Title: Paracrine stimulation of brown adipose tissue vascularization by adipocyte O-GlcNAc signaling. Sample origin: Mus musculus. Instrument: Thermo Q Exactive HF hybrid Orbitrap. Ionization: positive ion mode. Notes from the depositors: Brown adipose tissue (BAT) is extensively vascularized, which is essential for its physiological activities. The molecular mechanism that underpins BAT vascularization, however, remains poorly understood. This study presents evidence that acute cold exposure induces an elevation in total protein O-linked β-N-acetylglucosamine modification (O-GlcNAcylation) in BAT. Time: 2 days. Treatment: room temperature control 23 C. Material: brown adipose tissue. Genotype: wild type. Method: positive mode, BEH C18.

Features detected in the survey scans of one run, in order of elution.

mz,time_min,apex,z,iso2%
266.2479,9.36,3.8e5,-,-
380.3372,9.36,3.6e5,-,-
612.3296,9.36,3.4e5,-,-
473.1982,9.36,3.2e5,-,-
321.2426,9.37,1.5e6,1,-
335.2554,9.37,3.3e5,-,-
325.2349,9.38,4.7e6,1,-
300.2298,9.38,3.8e6,1,-
207.1594,9.38,2.9e6,-,-
303.2530,9.38,2.9e6,1,-
352.2458,9.38,2.1e6,1,-
242.2480,9.38,1.3e6,-,-
285.2424,9.38,1.2e6,-,-
375.2506,9.38,1.1e6,-,-
320.2795,9.38,8.3e5,-,-
336.3260,9.38,7.3e5,-,-
353.2686,9.38,5.7e5,-,-
194.1155,9.38,5.1e5,-,-
370.2952,9.38,4.9e5,-,-
546.3566,9.39,3.3e6,1,-
149.0124,9.39,9.4e5,-,-
118.9792,9.39,8.2e5,-,-
255.2321,9.39,7.5e5,-,-
163.9877,9.39,6.0e5,-,-
292.6548,9.39,5.8e5,-,-
338.2002,9.39,5.1e5,-,-
352.3210,9.39,4.8e5,-,-
299.3057,9.39,3.9e5,-,-
492.3093,9.39,3.7e5,-,-
354.1727,9.39,3.0e5,-,-
508.3405,9.40,2.0e6,1,-
273.6470,9.40,5.1e5,-,-
530.3227,9.40,3.7e5,-,-
570.3559,9.41,4.1e6,1,-
275.6331,9.41,1.9e6,2,-
296.1464,9.41,1.5e6,2,-
275.1348,9.41,1.3e6,-,-
304.6548,9.41,9.3e5,-,-
592.3382,9.41,8.2e5,1,-
184.0735,9.41,7.5e5,-,-
275.6714,9.41,6.7e5,-,-
276.6333,9.41,6.6e5,-,-
637.3056,9.41,5.9e5,1,-
297.1465,9.41,5.7e5,-,-
515.3142,9.41,5.6e5,-,-
295.6479,9.41,5.2e5,-,-
268.6636,9.41,5.0e5,-,-
312.6407,9.41,4.8e5,-,-
405.7516,9.41,4.6e5,-,-
299.1856,9.41,4.5e5,-,-
305.6733,9.41,3.9e5,-,-
240.0997,9.41,3.6e5,-,-
124.0833,9.41,3.3e5,-,-
277.2163,9.42,2.3e6,1,-
299.1981,9.42,1.4e6,1,-
315.1631,9.42,1.3e6,1,-
331.1355,9.42,9.8e5,-,-
294.2428,9.42,8.6e5,-,-
466.2933,9.42,5.9e5,-,-
333.1359,9.42,4.9e5,-,-
104.9635,9.42,3.7e5,-,-
330.1386,9.42,3.3e5,-,-
528.3093,9.43,4.1e6,1,-
454.2931,9.43,3.4e6,1,-
140.9619,9.43,2.2e6,-,-
125.9864,9.43,1.0e6,-,-
113.9638,9.43,5.7e5,-,-
476.2752,9.43,4.6e5,-,-
150.1127,9.44,4.2e6,1,-
275.2581,9.44,1.9e6,1,-
297.2398,9.44,1.7e6,-,-
283.6313,9.44,9.9e5,2,-
119.0191,9.44,9.5e5,1,-
292.2846,9.44,8.8e5,-,-
159.9693,9.44,8.2e5,-,-
246.6236,9.44,7.6e5,-,-
177.0073,9.44,5.4e5,-,-
550.2915,9.44,4.5e5,-,-
99.9353,9.44,4.4e5,-,-
172.9882,9.44,4.1e5,-,-
411.2531,9.44,4.1e5,-,-
372.2897,9.44,4.0e5,-,-
102.9704,9.44,3.2e5,-,-
135.0323,9.44,2.9e5,-,-
132.9584,9.45,2.7e6,-,-
161.0123,9.45,2.0e6,-,-
101.0085,9.45,2.0e6,1,13
131.9616,9.45,2.0e6,-,-
133.0348,9.45,1.8e6,-,-
172.0946,9.45,1.4e6,-,-
130.9877,9.45,1.2e6,-,-
97.9689,9.45,1.0e6,-,-
127.9795,9.45,9.4e5,-,-
134.9966,9.45,7.4e5,-,-
176.9847,9.45,6.7e5,-,-
150.9690,9.45,5.9e5,-,-
341.2660,9.45,4.4e5,-,-
178.9851,9.45,4.3e5,-,-
115.0367,9.45,3.8e5,-,-
336.3107,9.45,3.6e5,-,-
145.0348,9.45,3.5e5,-,-
304.2610,9.45,3.3e5,-,-
175.9877,9.45,3.0e5,-,-
433.2350,9.45,3.0e5,-,-
324.2895,9.46,2.5e6,1,-
346.2714,9.46,1.8e6,-,-
91.0391,9.46,1.6e6,-,-
269.2475,9.46,1.3e6,-,-
264.2297,9.46,8.5e5,-,-
309.2398,9.46,6.0e5,-,-
531.2743,9.46,3.2e5,-,-
337.2347,9.46,3.0e5,-,-
292.6546,9.46,3.1e6,2,-
351.2503,9.46,3.1e6,1,-
307.1353,9.46,2.9e6,-,-
291.1629,9.46,2.4e6,-,-
300.6407,9.46,1.9e6,2,-
329.2683,9.46,1.8e6,-,-
173.9851,9.46,1.4e6,-,-
346.2948,9.46,8.0e5,-,-
311.2576,9.46,5.7e5,-,-
296.2583,9.46,3.2e5,-,-
210.1102,9.46,3.1e5,-,-
568.3376,9.47,3.2e6,1,-
280.2560,9.47,2.4e6,1,-
581.5020,9.47,2.3e6,1,-
302.2342,9.47,1.4e6,-,-
309.1357,9.47,1.3e6,-,-
306.1383,9.47,1.2e6,-,-
300.1422,9.47,1.1e6,-,-
74.0601,9.47,9.8e5,-,-
253.2162,9.47,9.1e5,-,-
512.5042,9.47,7.8e5,-,-
166.9851,9.47,7.6e5,-,-
284.6657,9.47,7.6e5,-,-
432.2823,9.47,7.2e5,-,-
280.2438,9.47,5.9e5,-,-
235.2057,9.47,4.4e5,-,-
296.2195,9.47,3.6e5,-,-
311.3056,9.47,3.3e5,-,-
280.1804,9.47,3.2e5,-,-
289.2736,9.47,2.9e5,-,-
544.3383,9.48,4.2e6,1,-
280.6545,9.48,2.9e6,2,-
281.2620,9.48,1.9e6,-,-
288.6407,9.48,1.6e6,2,-
272.6661,9.48,8.7e5,-,-
288.1421,9.48,6.8e5,-,-
393.7512,9.48,6.6e5,-,-
271.6312,9.48,4.6e5,-,-
255.2320,9.48,3.8e5,-,-
504.3090,9.49,3.9e6,1,-
570.3555,9.49,9.2e5,-,-
280.2461,9.49,8.0e5,-,-
184.0735,9.49,7.2e5,-,-
534.2966,9.49,6.6e5,-,-
275.6332,9.50,5.0e6,2,-
407.2751,9.50,4.2e6,2,-
296.1463,9.50,3.6e6,2,-
523.3002,9.50,3.1e6,2,-
524.3006,9.50,2.2e6,2,-
124.0833,9.50,2.0e6,-,-
284.6764,9.50,1.7e6,2,-
275.1347,9.50,1.6e6,-,-
507.3252,9.50,1.6e6,2,-
124.0847,9.50,1.5e6,-,-
522.8024,9.50,1.4e6,-,-
762.9790,9.50,1.1e6,-,-
284.1397,9.50,9.0e5,-,-
276.6331,9.50,8.5e5,-,-
1013.6553,9.50,7.6e5,-,-
306.1520,9.50,6.1e5,-,-
285.6382,9.50,5.3e5,-,-
302.9413,9.50,5.2e5,-,-
124.3341,9.50,5.2e5,-,-
268.6637,9.50,5.1e5,-,-
277.6310,9.50,4.2e5,-,-
580.2922,9.50,3.6e5,-,-
125.0000,9.50,3.3e5,-,-
70.0646,9.51,4.1e6,-,-
528.3094,9.51,2.3e6,-,-
415.2610,9.51,2.2e6,2,-
462.2982,9.51,2.2e6,-,-
277.6691,9.51,1.1e6,-,-
399.2863,9.51,1.0e6,2,-
414.7632,9.51,1.0e6,-,-
305.6732,9.51,4.4e5,-,-
98.9843,9.51,3.5e5,-,-
494.2906,9.52,1.4e6,-,-
546.9040,9.52,1.1e6,2,-
410.2651,9.52,7.7e5,-,-
949.6250,9.52,6.8e5,-,-
554.8897,9.52,5.5e5,2,-
147.1170,9.52,4.0e5,-,-
439.3825,9.52,3.4e5,-,-
531.3877,9.52,3.2e5,-,-
476.2751,9.53,2.8e6,1,-
168.6143,9.53,1.9e6,-,-
184.1698,9.53,1.7e6,1,-
95.0856,9.53,1.3e6,-,-
